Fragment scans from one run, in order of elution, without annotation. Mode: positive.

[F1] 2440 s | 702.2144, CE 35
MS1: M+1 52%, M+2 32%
peaks <- data.frame(MZ = c(206.992, 251.063, 267.143, 281.053, 325.022, 339.104, 341.120, 355.174, 370.935, 421.300, 428.961, 433.234, 444.908, 462.732, 496.682, 497.589, 503.014, 589.511, 628.571, 637.120, 638.239, 651.050, 658.135, 665.065, 666.454, 676.370, 682.751, 683.522, 684.693, 685.361),
  intensity = c(9, 8, 10, 11, 5, 3, 20, 38, 51, 3, 100, 3, 53, 4, 5, 2, 6, 32, 5, 2, 3, 4, 2, 4, 41, 2, 5, 6, 16, 4))

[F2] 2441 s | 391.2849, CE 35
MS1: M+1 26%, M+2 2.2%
peaks <- data.frame(MZ = c(149.075, 167.083, 279.088, 341.193, 369.870),
  intensity = c(100, 22, 27, 5, 3))

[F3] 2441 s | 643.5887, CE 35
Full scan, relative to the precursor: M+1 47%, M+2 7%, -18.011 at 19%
peaks <- data.frame(MZ = c(207.021, 223.034, 249.290, 250.227, 306.208, 326.987, 363.390, 372.052, 384.409, 393.015, 397.070, 438.936, 442.216, 445.692, 495.459, 503.461, 525.393, 530.789, 531.409, 545.497, 559.104, 585.340, 595.152, 602.660, 607.343, 612.400, 615.596, 625.507, 626.378, 627.368, 634.379),
  intensity = c(5, 10, 4, 17, 35, 7, 4, 36, 17, 10, 15, 18, 8, 6, 19, 33, 19, 22, 54, 23, 8, 5, 11, 7, 36, 31, 12, 100, 52, 16, 10))

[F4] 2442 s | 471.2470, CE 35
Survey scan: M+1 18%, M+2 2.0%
peaks <- data.frame(MZ = c(177.043, 195.040, 217.926, 247.815, 261.791, 384.253, 425.110, 429.427, 430.049, 446.399, 447.543, 452.450),
  intensity = c(11, 2, 60, 3, 2, 6, 2, 14, 100, 7, 20, 2))

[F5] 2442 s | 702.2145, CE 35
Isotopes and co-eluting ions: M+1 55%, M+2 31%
peaks <- data.frame(MZ = c(207.139, 223.171, 251.064, 266.936, 281.274, 296.973, 299.100, 324.949, 340.893, 355.190, 357.841, 370.885, 388.418, 426.942, 429.002, 435.284, 444.410, 445.127, 481.343, 503.086, 518.860, 528.433, 585.659, 589.396, 597.181, 603.885, 625.339, 641.897, 642.627, 650.689, 664.757, 666.145, 666.749, 669.771, 683.570, 684.403),
  intensity = c(16, 8, 4, 20, 16, 11, 5, 5, 22, 24, 2, 29, 3, 2, 100, 3, 18, 63, 3, 7, 14, 4, 2, 18, 3, 6, 3, 2, 3, 3, 3, 14, 29, 5, 27, 13))

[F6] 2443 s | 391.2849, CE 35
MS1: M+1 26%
peaks <- data.frame(MZ = c(149.092, 167.017, 278.929, 341.195),
  intensity = c(100, 22, 33, 5))

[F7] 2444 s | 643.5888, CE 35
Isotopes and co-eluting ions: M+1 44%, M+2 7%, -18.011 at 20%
peaks <- data.frame(MZ = c(223.269, 268.147, 281.955, 313.232, 323.116, 331.203, 352.975, 355.165, 370.933, 371.926, 373.453, 376.065, 386.889, 391.258, 397.401, 444.453, 478.286, 487.145, 513.562, 523.407, 531.210, 551.271, 555.295, 561.240, 569.615, 583.365, 585.430, 589.372, 594.601, 597.066, 600.230, 601.580, 607.306, 608.409, 616.127, 625.327),
  intensity = c(35, 22, 13, 30, 11, 15, 15, 39, 48, 44, 18, 20, 15, 14, 22, 18, 36, 50, 12, 10, 100, 13, 61, 29, 67, 46, 23, 18, 29, 73, 16, 39, 30, 63, 22, 95))

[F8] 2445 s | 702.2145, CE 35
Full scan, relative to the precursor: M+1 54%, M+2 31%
peaks <- data.frame(MZ = c(207.144, 223.152, 251.042, 265.217, 267.068, 281.175, 285.067, 297.160, 324.967, 341.055, 355.102, 358.426, 359.031, 370.286, 370.966, 384.980, 399.324, 415.213, 428.975, 431.207, 432.994, 441.383, 444.916, 518.934, 589.574, 622.506, 637.958, 650.486, 655.070, 657.616, 660.486, 666.279, 667.012, 679.222, 683.174, 684.241),
  intensity = c(4, 10, 5, 8, 5, 24, 5, 13, 4, 26, 26, 3, 3, 4, 40, 4, 4, 3, 100, 6, 3, 3, 70, 4, 37, 3, 5, 4, 4, 3, 3, 45, 9, 3, 24, 20))

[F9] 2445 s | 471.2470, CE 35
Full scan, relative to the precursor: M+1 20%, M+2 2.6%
peaks <- data.frame(MZ = c(177.078, 194.998, 217.947, 219.983, 234.038, 384.068, 429.975, 446.258, 447.153, 447.796, 453.209),
  intensity = c(10, 2, 65, 3, 2, 8, 100, 6, 11, 10, 2))

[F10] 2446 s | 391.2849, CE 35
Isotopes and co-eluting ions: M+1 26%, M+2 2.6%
peaks <- data.frame(MZ = c(149.070, 166.979, 259.180, 260.304, 278.346, 278.971, 341.185, 369.802),
  intensity = c(100, 22, 2, 12, 6, 29, 4, 4))

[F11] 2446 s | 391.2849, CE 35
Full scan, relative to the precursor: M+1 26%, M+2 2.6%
peaks <- data.frame(MZ = c(149.078, 150.080, 167.044, 168.102, 195.239, 259.733, 261.105, 278.281, 278.996, 280.097, 342.179, 343.236, 370.938),
  intensity = c(100, 19, 22, 5, 4, 6, 7, 4, 29, 8, 3, 2, 4))

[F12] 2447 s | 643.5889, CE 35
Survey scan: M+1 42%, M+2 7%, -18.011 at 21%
peaks <- data.frame(MZ = c(215.092, 293.102, 346.049, 354.382, 356.075, 362.712, 372.113, 372.987, 399.362, 429.200, 441.253, 446.031, 477.082, 481.987, 495.198, 523.243, 529.365, 530.845, 531.505, 535.433, 545.575, 551.244, 562.057, 571.589, 580.494, 583.468, 585.731, 597.569, 599.902, 600.772, 607.039, 607.794, 611.218, 625.200, 626.056, 627.118),
  intensity = c(10, 20, 7, 6, 6, 7, 45, 7, 12, 6, 9, 7, 15, 7, 16, 7, 7, 8, 100, 5, 17, 25, 19, 12, 16, 11, 5, 10, 27, 25, 6, 20, 22, 92, 38, 11))

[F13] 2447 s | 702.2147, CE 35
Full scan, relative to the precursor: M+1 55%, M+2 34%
peaks <- data.frame(MZ = c(207.133, 248.976, 265.172, 267.141, 281.112, 284.902, 296.924, 325.050, 341.055, 355.084, 370.904, 414.981, 428.992, 431.290, 444.817, 448.471, 497.038, 502.961, 506.395, 518.975, 573.429, 588.439, 589.477, 603.556, 607.253, 634.345, 637.172, 642.392, 650.513, 656.166, 660.912, 665.815, 666.532, 667.149, 682.973, 683.960),
  intensity = c(4, 10, 5, 12, 15, 3, 10, 12, 25, 31, 35, 6, 100, 2, 57, 2, 8, 5, 5, 6, 3, 5, 22, 8, 2, 5, 4, 2, 3, 2, 3, 13, 68, 3, 8, 14))

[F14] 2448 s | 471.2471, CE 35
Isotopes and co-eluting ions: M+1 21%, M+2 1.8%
peaks <- data.frame(MZ = c(177.001, 194.930, 217.976, 220.094, 228.941, 233.835, 247.918, 261.792, 384.220, 415.279, 424.864, 429.967, 445.854, 446.778, 453.274),
  intensity = c(15, 3, 62, 2, 2, 2, 2, 2, 8, 3, 4, 100, 2, 5, 3))

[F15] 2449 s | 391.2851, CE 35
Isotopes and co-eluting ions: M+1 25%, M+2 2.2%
peaks <- data.frame(MZ = c(149.062, 150.111, 166.994, 168.150, 195.026, 260.115, 261.066, 278.990, 279.983, 342.287, 350.978, 373.185),
  intensity = c(100, 21, 17, 5, 4, 9, 5, 29, 11, 4, 3, 3))

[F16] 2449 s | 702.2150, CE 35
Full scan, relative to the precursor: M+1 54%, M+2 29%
peaks <- data.frame(MZ = c(207.129, 223.148, 251.111, 265.213, 267.198, 278.281, 281.162, 281.937, 296.984, 314.736, 325.096, 341.053, 355.079, 371.058, 429.013, 444.901, 492.440, 502.260, 589.440, 603.554, 657.262, 664.437, 665.785, 666.484, 670.726, 672.783, 680.977, 682.887, 683.817, 684.817, 693.291, 698.473),
  intensity = c(11, 5, 8, 2, 13, 3, 8, 2, 7, 4, 4, 25, 30, 31, 100, 53, 2, 4, 16, 3, 2, 4, 14, 47, 2, 6, 4, 9, 18, 6, 2, 2))

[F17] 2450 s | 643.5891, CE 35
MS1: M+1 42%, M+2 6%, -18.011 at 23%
peaks <- data.frame(MZ = c(207.211, 235.000, 252.975, 266.808, 269.014, 293.136, 305.274, 317.791, 356.237, 361.433, 379.183, 429.361, 433.409, 438.258, 446.056, 455.478, 504.810, 509.177, 517.363, 527.669, 529.184, 531.459, 537.100, 545.626, 569.594, 580.560, 583.243, 585.104, 596.871, 599.253, 599.862, 602.286, 608.507, 611.482, 625.591, 627.848),
  intensity = c(59, 19, 14, 24, 16, 17, 19, 12, 15, 22, 18, 14, 22, 12, 46, 39, 27, 22, 68, 17, 15, 73, 10, 40, 52, 22, 36, 12, 32, 32, 18, 14, 23, 27, 100, 12))

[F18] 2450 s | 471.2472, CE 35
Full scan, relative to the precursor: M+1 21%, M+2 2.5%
peaks <- data.frame(MZ = c(176.996, 194.963, 217.977, 219.877, 234.064, 247.851, 261.750, 384.146, 429.974, 446.949, 447.851),
  intensity = c(13, 3, 58, 4, 3, 2, 3, 5, 100, 11, 10))

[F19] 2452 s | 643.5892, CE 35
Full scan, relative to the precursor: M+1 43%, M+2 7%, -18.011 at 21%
peaks <- data.frame(MZ = c(273.251, 276.920, 342.038, 364.156, 367.937, 371.101, 372.210, 393.170, 408.657, 449.347, 455.214, 474.175, 482.040, 496.837, 514.076, 515.096, 530.205, 531.387, 533.704, 543.681, 545.269, 561.674, 563.137, 569.537, 578.725, 579.885, 581.806, 583.290, 593.093, 599.785, 601.977, 606.871, 608.018, 619.217, 620.045, 625.327),
  intensity = c(6, 14, 8, 6, 6, 9, 9, 10, 7, 21, 6, 7, 10, 5, 5, 9, 11, 66, 10, 7, 24, 12, 17, 6, 5, 8, 22, 7, 6, 7, 13, 9, 13, 11, 7, 100))

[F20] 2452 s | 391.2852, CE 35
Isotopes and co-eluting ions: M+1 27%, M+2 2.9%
peaks <- data.frame(MZ = c(149.080, 150.085, 166.968, 168.092, 195.019, 278.832, 279.908, 342.342, 343.201, 351.160, 370.920),
  intensity = c(100, 19, 21, 5, 2, 34, 15, 2, 2, 2, 2))

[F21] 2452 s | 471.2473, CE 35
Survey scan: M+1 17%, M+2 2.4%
peaks <- data.frame(MZ = c(177.015, 195.040, 217.940, 220.002, 233.925, 247.735, 384.202, 424.875, 429.949, 446.431, 447.426, 448.108),
  intensity = c(10, 2, 63, 3, 2, 2, 6, 4, 100, 7, 16, 4))

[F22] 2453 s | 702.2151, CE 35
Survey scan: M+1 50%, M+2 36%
peaks <- data.frame(MZ = c(207.194, 223.046, 250.849, 251.906, 265.008, 267.108, 281.068, 284.864, 296.845, 307.957, 338.911, 341.025, 355.130, 358.219, 370.909, 428.396, 429.062, 444.926, 503.221, 518.408, 537.041, 573.851, 589.434, 590.475, 603.254, 615.827, 642.572, 650.688, 660.441, 665.439, 666.423, 667.284, 679.349, 682.924, 684.145, 685.066),
  intensity = c(11, 11, 9, 3, 4, 20, 27, 5, 6, 2, 3, 35, 36, 4, 47, 4, 100, 74, 10, 5, 4, 2, 34, 3, 2, 2, 4, 8, 2, 12, 84, 3, 6, 5, 17, 4))

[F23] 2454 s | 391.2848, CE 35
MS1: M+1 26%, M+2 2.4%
peaks <- data.frame(MZ = c(149.060, 167.012, 259.109, 278.965, 341.270, 370.447),
  intensity = c(100, 23, 3, 28, 4, 3))

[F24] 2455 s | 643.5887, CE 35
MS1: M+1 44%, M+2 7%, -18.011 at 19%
peaks <- data.frame(MZ = c(210.075, 252.088, 321.000, 341.233, 355.367, 356.005, 370.964, 371.742, 375.463, 397.444, 414.269, 430.088, 430.902, 444.990, 456.444, 469.698, 471.563, 489.304, 531.220, 531.901, 539.178, 545.536, 547.263, 553.550, 555.172, 556.199, 562.818, 563.668, 583.306, 601.590, 602.258, 607.103, 615.933, 622.703, 625.384, 627.160),
  intensity = c(10, 11, 28, 9, 25, 24, 48, 18, 8, 13, 13, 13, 14, 49, 15, 21, 34, 18, 73, 18, 11, 29, 10, 9, 13, 14, 36, 21, 45, 9, 25, 13, 19, 26, 100, 17))

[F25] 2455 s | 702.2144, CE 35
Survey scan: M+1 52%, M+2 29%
peaks <- data.frame(MZ = c(207.019, 223.267, 249.285, 250.969, 265.011, 267.079, 281.079, 296.888, 314.085, 325.023, 341.060, 350.049, 355.048, 358.702, 370.958, 410.023, 429.088, 436.146, 444.850, 460.967, 463.158, 503.321, 518.970, 589.430, 602.033, 639.214, 643.942, 650.781, 657.237, 661.070, 665.991, 666.620, 683.254, 684.239, 686.329),
  intensity = c(9, 15, 4, 11, 3, 18, 21, 21, 5, 4, 40, 2, 36, 6, 52, 4, 100, 3, 55, 2, 3, 3, 5, 27, 3, 3, 3, 7, 4, 5, 16, 42, 14, 18, 3))

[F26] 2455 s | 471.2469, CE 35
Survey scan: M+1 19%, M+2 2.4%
peaks <- data.frame(MZ = c(176.962, 195.008, 217.970, 220.026, 384.157, 424.843, 429.973, 446.472, 447.464, 453.290),
  intensity = c(12, 2, 59, 3, 4, 3, 100, 7, 16, 2))

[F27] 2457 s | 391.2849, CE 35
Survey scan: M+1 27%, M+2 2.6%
peaks <- data.frame(MZ = c(149.112, 167.038, 260.296, 278.292, 278.919, 341.248, 369.703),
  intensity = c(100, 22, 12, 4, 27, 4, 4))

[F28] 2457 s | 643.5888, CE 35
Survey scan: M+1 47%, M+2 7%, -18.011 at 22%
peaks <- data.frame(MZ = c(208.029, 297.080, 305.099, 323.229, 340.186, 355.392, 371.111, 372.358, 390.901, 427.360, 436.388, 446.027, 449.061, 453.259, 455.113, 491.394, 495.552, 517.199, 523.912, 531.507, 534.246, 534.998, 544.238, 554.668, 562.565, 567.261, 570.544, 582.465, 597.125, 601.545, 606.628, 608.628, 619.739, 622.458, 625.304, 626.237),
  intensity = c(10, 25, 17, 17, 10, 42, 14, 12, 12, 14, 17, 16, 29, 12, 14, 14, 30, 29, 38, 51, 14, 21, 19, 17, 20, 15, 25, 20, 10, 18, 23, 20, 17, 23, 100, 11))

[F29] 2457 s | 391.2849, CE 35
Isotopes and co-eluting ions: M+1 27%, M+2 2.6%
peaks <- data.frame(MZ = c(149.099, 150.165, 166.989, 168.062, 259.777, 278.859, 279.957, 342.220, 351.124, 371.427, 372.991),
  intensity = c(100, 20, 26, 5, 5, 26, 13, 4, 3, 4, 3))

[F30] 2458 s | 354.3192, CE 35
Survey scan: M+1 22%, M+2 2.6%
peaks <- data.frame(MZ = c(129.086, 295.180, 313.164, 331.131, 336.195, 354.316),
  intensity = c(2, 9, 100, 36, 2, 3))

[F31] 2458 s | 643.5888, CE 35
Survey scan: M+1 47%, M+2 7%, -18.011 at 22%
peaks <- data.frame(MZ = c(222.265, 225.261, 248.935, 284.232, 294.681, 312.972, 330.125, 339.307, 355.042, 371.159, 388.375, 415.414, 430.309, 446.756, 453.379, 459.521, 481.360, 484.140, 497.430, 524.528, 529.755, 530.819, 545.366, 564.347, 580.199, 586.223, 598.943, 602.740, 607.769, 609.816, 614.206, 621.009, 621.652, 626.467, 627.593, 629.337),
  intensity = c(28, 20, 34, 17, 17, 30, 19, 26, 15, 18, 21, 16, 27, 18, 15, 44, 21, 18, 27, 22, 19, 16, 32, 34, 75, 20, 24, 53, 15, 27, 31, 31, 32, 100, 67, 33))

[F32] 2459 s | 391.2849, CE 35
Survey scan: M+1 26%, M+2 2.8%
peaks <- data.frame(MZ = c(149.073, 167.071, 259.268, 279.098, 341.213, 369.944),
  intensity = c(100, 22, 3, 27, 5, 4))

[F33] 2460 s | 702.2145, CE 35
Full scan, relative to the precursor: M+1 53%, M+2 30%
peaks <- data.frame(MZ = c(207.205, 223.031, 250.958, 265.196, 267.125, 281.137, 296.900, 314.310, 330.378, 341.053, 355.158, 370.976, 429.071, 432.372, 444.362, 445.049, 502.789, 518.848, 526.896, 561.503, 562.182, 588.100, 589.542, 603.448, 641.804, 650.401, 655.911, 665.818, 666.683, 683.321, 684.196, 692.699),
  intensity = c(6, 9, 3, 4, 8, 18, 10, 3, 3, 25, 32, 37, 100, 5, 11, 58, 2, 6, 3, 3, 2, 2, 17, 3, 3, 3, 2, 24, 23, 17, 16, 4))

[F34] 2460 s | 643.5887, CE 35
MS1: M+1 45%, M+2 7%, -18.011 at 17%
peaks <- data.frame(MZ = c(208.223, 233.093, 251.251, 325.122, 350.113, 354.755, 356.193, 363.426, 381.279, 387.156, 393.274, 404.982, 425.694, 429.248, 443.207, 469.380, 497.479, 511.230, 525.342, 530.245, 531.393, 534.325, 547.467, 563.176, 564.205, 565.310, 581.309, 593.769, 595.529, 601.674, 607.582, 620.241, 624.452, 625.320, 626.595, 635.748),
  intensity = c(14, 11, 7, 35, 10, 9, 26, 9, 26, 18, 13, 9, 25, 7, 16, 36, 9, 11, 14, 7, 100, 25, 20, 20, 20, 30, 22, 16, 20, 9, 7, 40, 7, 94, 54, 20))

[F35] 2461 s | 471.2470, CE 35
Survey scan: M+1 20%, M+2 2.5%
peaks <- data.frame(MZ = c(177.024, 217.975, 220.114, 233.968, 247.950, 275.776, 384.035, 424.934, 429.919, 446.056, 446.806, 453.310),
  intensity = c(10, 55, 2, 2, 3, 2, 4, 3, 100, 4, 7, 3))

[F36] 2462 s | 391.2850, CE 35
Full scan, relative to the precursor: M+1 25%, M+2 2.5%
peaks <- data.frame(MZ = c(149.067, 167.011, 260.320, 278.852, 341.213, 370.457),
  intensity = c(100, 23, 13, 35, 4, 3))

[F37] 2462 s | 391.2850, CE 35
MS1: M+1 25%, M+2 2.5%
peaks <- data.frame(MZ = c(149.112, 150.098, 167.019, 168.034, 195.155, 261.754, 279.017, 279.896, 342.129, 351.074, 371.027, 373.216, 379.918),
  intensity = c(100, 21, 23, 5, 4, 3, 25, 10, 4, 3, 4, 2, 2))

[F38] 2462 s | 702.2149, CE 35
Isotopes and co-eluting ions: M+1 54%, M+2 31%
peaks <- data.frame(MZ = c(207.033, 222.932, 251.118, 267.025, 281.121, 284.713, 296.893, 299.127, 314.340, 325.063, 327.249, 341.112, 355.100, 358.367, 370.919, 403.419, 422.961, 429.018, 431.168, 444.933, 446.138, 485.271, 503.127, 518.862, 537.017, 540.253, 568.318, 589.354, 659.629, 661.539, 665.866, 666.520, 669.507, 683.306, 684.296, 685.111),
  intensity = c(9, 9, 6, 12, 21, 2, 12, 3, 5, 5, 4, 26, 31, 8, 27, 2, 3, 100, 3, 58, 3, 2, 2, 11, 4, 2, 3, 21, 3, 6, 6, 47, 3, 14, 18, 3))

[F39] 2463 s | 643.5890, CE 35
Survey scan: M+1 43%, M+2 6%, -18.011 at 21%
peaks <- data.frame(MZ = c(206.924, 208.140, 268.033, 269.046, 283.226, 293.803, 313.015, 355.195, 372.076, 388.812, 390.213, 392.357, 416.659, 429.234, 445.203, 446.264, 451.100, 475.383, 507.753, 519.753, 531.530, 535.156, 545.455, 563.447, 565.843, 569.786, 593.963, 602.142, 607.327, 609.055, 611.184, 615.401, 624.476, 625.628, 632.331, 633.397),
  intensity = c(18, 14, 9, 6, 9, 6, 12, 12, 49, 10, 40, 8, 6, 10, 13, 16, 25, 9, 6, 13, 54, 9, 25, 15, 10, 36, 11, 20, 22, 14, 8, 13, 20, 100, 16, 31))

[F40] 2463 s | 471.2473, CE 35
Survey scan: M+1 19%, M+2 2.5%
peaks <- data.frame(MZ = c(177.017, 194.965, 217.973, 220.110, 233.888, 247.804, 261.849, 384.203, 415.380, 424.942, 429.981, 445.067, 446.288, 446.983, 447.726),
  intensity = c(11, 3, 59, 3, 4, 4, 3, 4, 3, 3, 100, 2, 2, 8, 17))

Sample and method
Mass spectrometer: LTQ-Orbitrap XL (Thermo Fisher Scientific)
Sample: a blank or control run
Title: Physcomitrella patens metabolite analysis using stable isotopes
